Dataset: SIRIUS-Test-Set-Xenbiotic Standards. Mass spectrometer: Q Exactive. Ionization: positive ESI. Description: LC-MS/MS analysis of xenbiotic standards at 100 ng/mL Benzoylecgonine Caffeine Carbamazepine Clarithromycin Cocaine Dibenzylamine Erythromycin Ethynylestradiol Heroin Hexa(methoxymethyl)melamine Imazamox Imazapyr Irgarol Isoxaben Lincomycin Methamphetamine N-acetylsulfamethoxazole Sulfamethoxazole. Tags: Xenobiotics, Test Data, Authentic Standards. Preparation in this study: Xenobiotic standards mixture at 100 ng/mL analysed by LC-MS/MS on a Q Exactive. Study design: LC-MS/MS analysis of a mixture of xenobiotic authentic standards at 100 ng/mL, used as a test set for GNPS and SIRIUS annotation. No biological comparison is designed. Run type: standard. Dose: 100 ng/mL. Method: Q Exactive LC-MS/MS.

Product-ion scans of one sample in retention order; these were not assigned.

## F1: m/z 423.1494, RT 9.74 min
87.9774 4
90.9772 9
165.0548 13
186.0525 4
204.0631 100
226.0446 7
266.0402 18
271.0689 46
293.0505 5
355.1627 56
377.1446 44

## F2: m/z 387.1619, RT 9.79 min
105.0707 18
136.9221 11
154.9319 31
169.9856 5
172.9428 100
190.9531 57
213.9696 7
294.0732 5
323.1208 43
341.1311 90
346.1370 7
359.1416 8
364.1462 12
367.1473 5

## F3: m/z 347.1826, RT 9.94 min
80.9484 45
82.9456 5
85.0347 5
90.9775 14
92.0530 4
165.0543 29
179.0703 100
220.9343 7
278.8928 5
307.2620 5
347.1841 52

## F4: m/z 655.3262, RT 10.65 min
142.9387 32
339.1577 100
655.3256 16

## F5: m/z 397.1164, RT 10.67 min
80.9485 40
121.0653 4
142.9387 28
339.1577 100
379.3147 17

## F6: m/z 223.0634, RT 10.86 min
82.9455 19
83.0860 14
97.0764 11
111.0920 10
114.1032 14
136.0871 25
140.1189 14
149.0237 12
164.0821 25
164.1181 12
177.1139 25
180.1246 15
209.0117 21
223.0633 100

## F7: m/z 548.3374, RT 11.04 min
89.0601 4
97.8709 3
107.0500 8
115.0757 3
119.0493 9
163.1118 47
175.1116 26
213.0914 24
241.0856 12
269.1544 23
297.1487 100
297.1815 6
353.2104 74

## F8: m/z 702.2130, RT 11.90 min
91.0579 76
149.0448 16
167.0554 24
223.0635 44
225.0428 37
268.9781 13
281.0508 13
285.0095 71
299.0614 69
355.0697 100
359.0283 69
371.1010 26
373.0805 10
429.0887 30

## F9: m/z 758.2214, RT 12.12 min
91.0579 29
149.0450 23
167.0554 29
221.0841 10
225.0434 20
239.0948 21
281.0509 20
285.0104 12
299.0616 100
344.9761 16
355.0710 14
359.0283 37
415.0374 14
429.0892 12

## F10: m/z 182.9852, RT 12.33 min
90.9482 9
97.0764 4
110.0717 3
111.0922 4
112.0872 6
113.9640 100
118.9675 8
124.0872 4
125.1076 4
131.9744 26
141.9587 17
154.9902 7
159.9690 11
166.1338 4

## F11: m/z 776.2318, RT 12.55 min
91.0579 58
149.0449 19
167.0555 20
223.0632 28
225.0428 27
268.9775 15
281.0510 16
285.0096 66
299.0616 89
341.0171 10
355.0698 100
359.0282 60
371.1013 28
429.0884 23

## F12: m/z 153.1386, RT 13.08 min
79.9971 8
88.0048 6
89.0025 100
98.0077 26
100.0145 7
101.0114 18
111.9686 5
112.0182 31
117.9597 44
118.9677 6
130.0167 5
135.9701 24
140.9754 12
153.1385 29
